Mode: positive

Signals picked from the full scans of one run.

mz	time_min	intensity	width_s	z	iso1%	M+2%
581.531	15.26	2.8e1	4	-	-	-
286.897	15.26	1.7e1	10	-	-	-
765.417	15.26	1.6e1	2	-	-	-
500.478	15.26	1.6e1	7	-	-	-
615.536	15.26	1.4e1	3	-	-	-
187.978	15.26	1.2e1	3	-	-	-
471.296	15.26	6.6e1	6	1	34	-
554.373	15.26	2.1e1	3	-	-	-
524.482	15.27	5.3e1	14	-	-	-
165.990	15.27	3.9e1	6	-	-	-
496.458	15.27	3.4e1	4	-	-	-
539.499	15.27	2.7e1	7	-	-	-
302.972	15.27	2.3e1	3	-	-	-
704.638	15.27	2.1e1	13	-	-	-
686.589	15.27	2.1e1	4	-	-	-
527.512	15.27	1.4e1	4	-	-	-
580.545	15.28	4.9e1	3	-	-	-
618.545	15.28	3.8e1	7	-	-	-
534.463	15.28	3.4e1	3	-	-	-
572.476	15.28	3.1e1	6	-	-	-
605.537	15.28	3.1e1	7	-	-	-
314.268	15.28	2.8e1	6	-	-	-
617.506	15.28	1.5e1	4	-	-	-
578.523	15.29	5.5e1	17	-	-	-
145.956	15.29	5.2e1	26	-	-	-
618.554	15.29	4.3e1	11	-	-	-
498.463	15.29	3.2e1	4	-	-	-
466.361	15.29	3.2e1	6	-	-	-
523.471	15.29	2.5e1	4	-	-	-
600.503	15.29	2.5e1	7	-	-	-
653.643	15.29	1.8e1	4	-	-	-
167.986	15.29	1.6e1	5	-	-	-
182.962	15.30	6.9e1	12	-	-	-
576.502	15.30	5.2e1	13	-	-	-
590.516	15.30	4.9e1	14	-	-	-
608.569	15.30	4.6e1	6	-	-	-
577.504	15.30	3.1e1	5	-	-	-
338.325	15.30	2.5e1	6	-	-	-
603.518	15.30	2.0e1	5	-	-	-
468.428	15.30	1.9e1	8	-	-	-
113.522	15.30	1.4e1	2	-	-	-
100.016	15.31	6.8e1	44	-	-	-
588.504	15.31	3.7e1	5	-	-	-
453.761	15.31	2.9e1	12	-	-	-
559.087	15.31	7.1e1	4	-	-	-
580.538	15.31	5.4e1	4	-	-	-
550.493	15.31	5.2e1	17	-	-	-
524.474	15.31	5.2e1	5	-	-	-
560.090	15.31	4.6e1	4	-	-	-
670.566	15.31	2.4e1	2	-	-	-
156.993	15.31	2.0e1	3	-	-	-
505.203	15.31	1.8e1	5	-	-	-
486.468	15.31	1.5e1	4	-	-	-
102.132	15.31	1.3e1	5	-	-	-
102.511	15.31	1.2e1	4	-	-	-
593.537	15.32	2.8e1	10	-	-	-
544.445	15.32	1.7e1	6	-	-	-
509.451	15.32	1.7e1	8	-	-	-
111.931	15.32	1.2e1	4	-	-	-
622.579	15.33	4.6e1	7	-	-	-
610.580	15.33	4.2e1	8	-	-	-
623.572	15.33	2.8e1	5	-	-	-
659.558	15.33	1.8e1	6	-	-	-
564.511	15.34	6.0e1	5	1	52	-
634.573	15.34	5.0e1	8	-	-	-
630.547	15.34	4.0e1	3	-	-	-
138.981	15.34	3.4e1	7	-	-	-
558.463	15.34	2.4e1	9	-	-	-
637.594	15.34	2.2e1	2	-	-	-
470.444	15.34	1.7e1	7	-	-	-
542.190	15.34	1.2e1	4	-	-	-
548.479	15.35	5.1e1	7	1	44	-
284.899	15.35	4.8e1	7	-	-	-
568.543	15.35	3.8e1	6	-	-	-
551.501	15.35	3.7e1	9	-	-	-
529.213	15.35	3.1e1	3	-	-	-
506.435	15.35	2.5e1	3	-	-	-
110.020	15.35	2.2e1	4	-	-	-
422.336	15.35	1.7e1	4	-	-	-
513.490	15.35	1.6e1	5	-	-	-
301.133	15.35	1.4e1	5	-	-	-
182.959	15.36	6.2e1	10	-	-	-
165.990	15.36	3.6e1	20	-	-	-
245.874	15.36	3.4e1	3	-	-	-
644.561	15.36	2.9e1	6	-	-	-
515.318	15.36	2.7e1	3	-	-	-
839.424	15.36	1.5e1	3	-	-	-
495.428	15.36	1.3e1	3	-	-	-
101.512	15.37	4.4e1	13	-	-	-
546.456	15.37	4.2e1	6	-	-	-
560.473	15.37	3.7e1	4	-	-	-
658.580	15.37	3.0e1	9	-	-	-
647.564	15.37	2.6e1	4	-	-	-
337.261	15.37	2.1e1	6	-	-	-
100.964	15.37	1.9e1	4	-	-	-
541.516	15.37	1.8e1	7	-	-	-
256.910	15.37	1.6e1	5	-	-	-
578.515	15.37	6.1e1	4	-	-	-
552.511	15.37	5.9e1	3	-	-	-
636.593	15.37	5.3e1	17	-	-	-
539.502	15.37	3.2e1	6	-	-	-
450.347	15.37	2.2e1	5	-	-	-
654.569	15.37	2.0e1	6	-	-	-
103.963	15.37	1.8e1	6	-	-	-
101.968	15.37	1.4e1	4	-	-	-
229.132	15.37	1.3e1	4	-	-	-
594.550	15.38	5.8e1	5	-	-	-
144.984	15.38	5.7e1	10	-	-	-
512.484	15.38	4.5e1	14	-	-	-
621.558	15.38	2.8e1	3	-	-	-
609.575	15.38	2.8e1	4	-	-	-
688.614	15.38	2.5e1	5	-	-	-
117.965	15.38	2.4e1	13	-	-	-
611.594	15.38	2.0e1	6	-	-	-
505.227	15.38	1.5e1	4	-	-	-
861.391	15.38	1.4e1	5	-	-	-
538.488	15.39	5.9e1	5	-	-	-
524.484	15.39	5.3e1	5	-	-	-
101.015	15.39	3.2e1	24	-	-	-
686.601	15.39	2.6e1	7	-	-	-
156.991	15.39	1.7e1	3	-	-	-
716.635	15.39	1.7e1	3	-	-	-
580.532	15.40	4.5e1	4	-	-	-
529.221	15.40	2.6e1	6	-	-	-
102.135	15.40	1.5e1	8	-	-	-
509.254	15.40	1.4e1	5	-	-	-
113.964	15.40	1.2e1	4	-	-	-
554.517	15.41	5.3e1	5	-	-	-
591.513	15.41	3.4e1	6	-	-	-
535.461	15.41	2.4e1	3	-	-	-
101.971	15.41	1.4e1	10	-	-	-
550.496	15.42	6.4e1	4	-	-	-
562.487	15.42	5.7e1	7	-	-	-
534.467	15.42	4.9e1	6	-	-	-
660.591	15.42	4.3e1	9	-	-	-
646.573	15.42	3.9e1	21	-	-	-
586.497	15.42	3.7e1	11	-	-	-
537.489	15.42	3.1e1	5	-	-	-
138.976	15.42	2.4e1	3	-	-	-
558.448	15.42	2.2e1	4	-	-	-
492.413	15.42	2.2e1	4	-	-	-
670.570	15.42	2.2e1	8	-	-	-
533.444	15.42	1.9e1	4	-	-	-
102.096	15.42	1.5e1	2	-	-	-
524.472	15.42	5.4e1	4	-	-	-
607.557	15.42	3.5e1	13	-	-	-
609.567	15.42	3.4e1	4	-	-	-
142.993	15.42	3.3e1	18	-	-	-
521.445	15.42	1.9e1	5	-	-	-
498.468	15.43	3.6e1	11	-	-	-
581.537	15.43	3.3e1	5	-	-	-
523.455	15.43	3.0e1	6	-	-	-
605.543	15.43	2.5e1	5	-	-	-
714.626	15.43	1.5e1	6	-	-	-
485.249	15.43	1.3e1	4	-	-	-
486.473	15.43	1.3e1	5	-	-	-
674.595	15.44	3.0e1	4	1	58	-
680.637	15.44	2.2e1	4	-	-	-
647.581	15.44	1.9e1	3	-	-	-
564.508	15.45	6.9e1	9	-	-	-
594.542	15.45	6.0e1	5	-	-	-
635.579	15.45	3.5e1	11	-	-	-
563.500	15.45	2.7e1	4	-	-	-
706.650	15.45	2.4e1	7	-	-	-
597.575	15.45	2.1e1	5	-	-	-
615.521	15.45	2.0e1	4	-	-	-
641.539	15.45	1.5e1	4	-	-	-
186.981	15.46	5.2e1	10	-	-	-
526.488	15.46	4.9e1	5	-	-	-
508.447	15.46	4.7e1	9	-	-	-
560.478	15.46	4.4e1	5	-	-	-
539.494	15.46	3.6e1	4	-	-	-
496.448	15.46	3.4e1	6	-	-	-
553.521	15.46	2.7e1	5	-	-	-
615.506	15.46	2.3e1	5	-	-	-
468.430	15.46	1.7e1	9	-	-	-
273.153	15.46	1.4e1	4	-	-	-
522.461	15.47	5.8e1	14	-	-	-
520.453	15.47	3.9e1	7	-	-	-
619.552	15.47	3.4e1	7	-	-	-
700.615	15.47	2.7e1	10	-	-	-
633.553	15.47	2.7e1	5	-	-	-
587.479	15.47	2.3e1	11	-	-	-
663.587	15.47	2.2e1	5	-	-	-
689.631	15.47	1.8e1	4	-	-	-
566.523	15.48	7.5e1	16	-	-	-
550.491	15.48	7.3e1	7	-	-	-
588.497	15.48	4.2e1	4	-	-	-
494.428	15.48	3.6e1	7	-	-	-
672.583	15.48	2.7e1	6	-	-	-
535.465	15.48	2.0e1	4	-	-	-
626.614	15.48	1.7e1	4	-	-	-
241.877	15.48	1.2e1	6	-	-	-
568.540	15.48	5.6e1	5	-	-	-
644.559	15.48	3.6e1	7	-	-	-
600.510	15.48	3.5e1	4	-	-	-
102.513	15.48	1.2e1	4	-	-	-
538.495	15.49	7.3e1	22	-	-	-
536.484	15.49	6.0e1	6	-	-	-
515.336	15.49	2.2e1	5	-	-	-
256.911	15.49	1.9e1	3	-	-	-
334.296	15.50	5.6e1	6	-	-	-
630.543	15.50	4.7e1	13	-	-	-
616.541	15.50	4.0e1	11	-	-	-
678.634	15.50	3.9e1	7	-	-	-
614.526	15.50	3.2e1	14	-	-	-
688.616	15.50	3.2e1	6	-	-	-
637.597	15.50	2.7e1	8	-	-	-
556.536	15.50	2.6e1	8	-	-	-
765.414	15.50	1.8e1	8	-	-	-
712.623	15.50	1.6e1	3	-	-	-
703.634	15.50	1.5e1	10	-	-	-
124.968	15.50	1.2e1	9	-	-	-
144.983	15.51	6.7e1	39	-	-	-
646.582	15.51	4.2e1	2	-	-	-
605.531	15.51	3.4e1	6	-	-	-
584.577	15.51	2.4e1	6	-	-	-
700.601	15.51	2.3e1	4	-	-	-
542.514	15.51	2.2e1	4	-	-	-
244.881	15.51	1.3e1	2	-	-	-
548.483	15.52	5.9e1	5	-	-	-
620.565	15.52	5.4e1	24	-	-	-
551.496	15.52	3.7e1	3	-	-	-
572.465	15.52	3.7e1	7	-	-	-
569.546	15.52	2.6e1	5	-	-	-
518.436	15.52	1.9e1	4	-	-	-
215.120	15.52	1.6e1	6	-	-	-
636.583	15.53	5.9e1	5	-	-	-
660.578	15.53	3.8e1	7	-	-	-
546.466	15.53	3.4e1	13	-	-	-
482.429	15.53	3.0e1	5	-	-	-
612.578	15.53	2.7e1	6	-	-	-
555.525	15.53	2.4e1	4	-	-	-
606.551	15.53	6.4e1	8	-	-	-
507.235	15.53	6.3e1	11	-	-	-
624.587	15.53	5.3e1	13	-	-	-
581.525	15.53	3.7e1	6	-	-	-
537.475	15.53	2.8e1	10	-	-	-
497.452	15.53	1.5e1	5	-	-	-
594.556	15.54	6.9e1	6	-	-	-
596.561	15.54	5.9e1	8	-	-	-
182.963	15.54	5.6e1	8	-	-	-
568.533	15.54	5.5e1	15	-	-	-
654.547	15.54	1.9e1	5	-	-	-
638.604	15.55	5.8e1	5	-	-	-
534.463	15.55	5.6e1	8	-	-	-
582.553	15.55	4.6e1	7	-	-	-
560.476	15.55	4.3e1	3	-	-	-
514.496	15.55	2.4e1	11	-	-	-
102.133	15.55	1.6e1	7	-	-	-
526.499	15.56	4.6e1	6	-	-	-
600.499	15.56	4.2e1	4	1	53	-
115.969	15.56	3.7e1	20	-	-	-
245.868	15.56	2.8e1	4	-	-	-
642.543	15.56	2.6e1	5	-	-	-
589.511	15.56	2.2e1	4	-	-	-
659.547	15.56	2.1e1	4	-	-	-
110.024	15.56	1.8e1	4	-	-	-
273.159	15.56	1.8e1	4	-	-	-
117.960	15.56	1.5e1	6	-	-	-
508.449	15.57	3.5e1	7	-	-	-
611.588	15.57	2.3e1	5	-	-	-
564.507	15.58	6.9e1	8	1	59	-
540.510	15.58	5.6e1	7	-	-	-
579.528	15.58	3.5e1	8	-	-	-
690.633	15.58	3.4e1	12	-	-	-
100.962	15.58	2.0e1	8	-	-	-
313.266	15.58	1.8e1	4	-	-	-
714.636	15.58	1.7e1	6	-	-	-
550.500	15.59	7.3e1	9	-	-	-
592.538	15.59	7.2e1	11	1	56	88
548.474	15.59	6.1e1	15	-	-	-
622.578	15.59	6.1e1	11	-	-	-
632.567	15.59	4.4e1	6	-	-	-
532.450	15.59	2.9e1	3	-	-	-
535.457	15.59	2.7e1	4	-	-	-
677.613	15.59	2.5e1	7	-	-	-
337.255	15.59	2.4e1	6	-	-	-
523.465	15.59	2.1e1	4	-	-	-
661.593	15.59	1.9e1	6	-	-	-
495.441	15.59	1.7e1	6	-	-	-
182.183	15.59	1.2e1	7	-	-	-
608.562	15.59	5.4e1	7	-	-	-
145.953	15.59	3.2e1	8	-	-	-
628.525	15.59	3.1e1	4	-	-	-
617.386	15.59	3.0e1	3	-	-	-
663.609	15.59	2.7e1	6	-	-	-
599.376	15.59	2.5e1	4	-	-	-
561.467	15.59	2.3e1	4	-	-	-
480.424	15.59	2.0e1	5	-	-	-
624.592	15.60	5.5e1	7	-	-	-
574.494	15.60	4.8e1	15	-	-	-
664.626	15.60	4.1e1	5	-	-	-
525.479	15.60	2.8e1	10	-	-	-
600.359	15.60	2.3e1	4	-	-	-
273.156	15.60	2.2e1	4	-	-	-
138.983	15.60	2.1e1	4	-	-	-
490.401	15.60	1.3e1	5	-	-	-
620.558	15.61	6.0e1	3	-	-	-
338.327	15.61	5.5e1	5	-	-	-
675.609	15.61	2.6e1	3	-	-	-
547.462	15.61	2.3e1	8	-	-	-
715.150	15.61	1.6e1	4	-	-	-
629.527	15.62	2.2e1	5	-	-	-
611.570	15.62	2.1e1	5	-	-	-
553.507	15.63	4.9e1	6	-	-	-
581.544	15.63	3.8e1	6	-	-	-
542.525	15.63	3.4e1	7	-	-	-
592.530	15.64	7.6e1	4	-	-	-
562.491	15.64	6.6e1	34	-	-	-
141.987	15.64	6.2e1	6	-	-	-
520.453	15.64	4.2e1	10	-	-	-
700.609	15.64	3.4e1	4	-	-	-
609.566	15.64	3.3e1	9	-	-	-
142.987	15.64	3.3e1	8	-	-	-
284.898	15.64	2.9e1	11	-	-	-
656.560	15.64	2.7e1	11	-	-	-
587.494	15.64	2.2e1	8	-	-	-
588.505	15.64	5.5e1	19	-	-	-
642.537	15.64	3.2e1	3	-	-	-
661.582	15.64	2.8e1	5	-	-	-
146.980	15.64	2.2e1	5	-	-	-
582.541	15.65	6.2e1	10	-	-	-
512.477	15.65	4.6e1	4	-	-	-
510.470	15.65	4.1e1	2	-	-	-
494.432	15.65	2.6e1	5	-	-	-
665.630	15.65	2.4e1	4	-	-	-
734.656	15.65	2.1e1	5	-	-	-
708.663	15.65	2.0e1	4	-	-	-
507.429	15.65	1.5e1	5	-	-	-
937.504	15.66	5.4e1	12	1	64	-
182.961	15.66	4.8e1	6	-	-	-
676.617	15.66	4.2e1	7	-	-	-
567.526	15.66	3.8e1	15	-	-	-
521.452	15.66	2.9e1	7	-	-	-
650.602	15.67	6.1e1	22	-	-	-
622.583	15.67	5.9e1	2	-	-	-
406.306	15.67	5.8e1	5	-	-	-
338.321	15.67	5.4e1	5	-	-	-
694.632	15.67	2.4e1	3	-	-	-
513.500	15.67	1.9e1	3	-	-	-
105.959	15.67	1.2e1	6	-	-	-
927.158	15.68	3.0e1	4	-	-	-
544.446	15.68	2.4e1	9	-	-	-
383.252	15.68	2.1e1	3	-	-	-
553.517	15.69	4.1e1	4	-	-	-
546.460	15.69	3.9e1	4	-	-	-
706.647	15.69	3.7e1	9	-	-	-
702.624	15.69	2.8e1	8	-	-	-
535.467	15.69	2.8e1	7	-	-	-
556.531	15.69	2.5e1	5	-	-	-
668.527	15.69	2.0e1	3	-	-	-
500.490	15.69	1.2e1	3	-	-	-
534.471	15.70	4.9e1	7	-	-	-
605.531	15.70	4.6e1	7	-	-	-
510.457	15.70	4.4e1	4	-	-	-
672.594	15.70	4.3e1	6	-	-	-
658.573	15.70	4.3e1	6	-	-	-
600.519	15.70	4.1e1	3	-	-	-
628.529	15.70	3.9e1	5	-	-	-
555.528	15.70	3.3e1	9	-	-	-
115.971	15.70	3.2e1	7	-	-	-
482.434	15.70	2.6e1	6	-	-	-
682.582	15.70	2.5e1	5	-	-	-
301.134	15.70	1.3e1	4	-	-	-
646.574	15.70	6.9e1	11	-	-	-
647.566	15.70	3.2e1	7	-	-	-
673.588	15.70	2.5e1	4	-	-	-
103.959	15.70	2.1e1	6	-	-	-
441.265	15.70	1.8e1	5	-	-	-
114.017	15.70	1.2e1	9	-	-	-
730.674	15.70	1.1e1	4	-	-	-
596.563	15.71	5.7e1	6	-	-	-
144.986	15.71	5.1e1	6	-	-	-
630.550	15.71	4.5e1	7	-	-	-
692.630	15.71	3.8e1	9	-	-	-
568.397	15.71	3.0e1	7	-	-	-
661.593	15.71	2.8e1	5	-	-	-
653.646	15.71	1.7e1	8	-	-	-
701.637	15.71	1.6e1	4	-	-	-
110.023	15.71	1.4e1	12	-	-	-
722.682	15.71	1.3e1	6	-	-	-
536.479	15.72	6.9e1	29	-	-	-
622.572	15.72	6.9e1	6	-	-	-
560.477	15.72	4.6e1	14	-	-	-
427.281	15.72	2.4e1	5	-	-	-
245.869	15.72	2.4e1	3	-	-	-
561.469	15.72	2.0e1	6	-	-	-
102.130	15.72	1.4e1	4	-	-	-
471.216	15.73	5.3e1	10	-	-	-
498.463	15.73	3.8e1	10	-	-	-
484.449	15.73	3.0e1	8	-	-	-
511.487	15.73	2.7e1	5	-	-	-
675.605	15.73	2.6e1	7	-	-	-
706.660	15.73	2.5e1	6	-	-	-
521.454	15.73	1.7e1	3	-	-	-
472.460	15.73	1.4e1	8	-	-	-
576.505	15.74	7.2e1	37	-	-	-
526.489	15.74	4.9e1	13	-	-	-
573.366	15.74	3.6e1	6	-	-	-
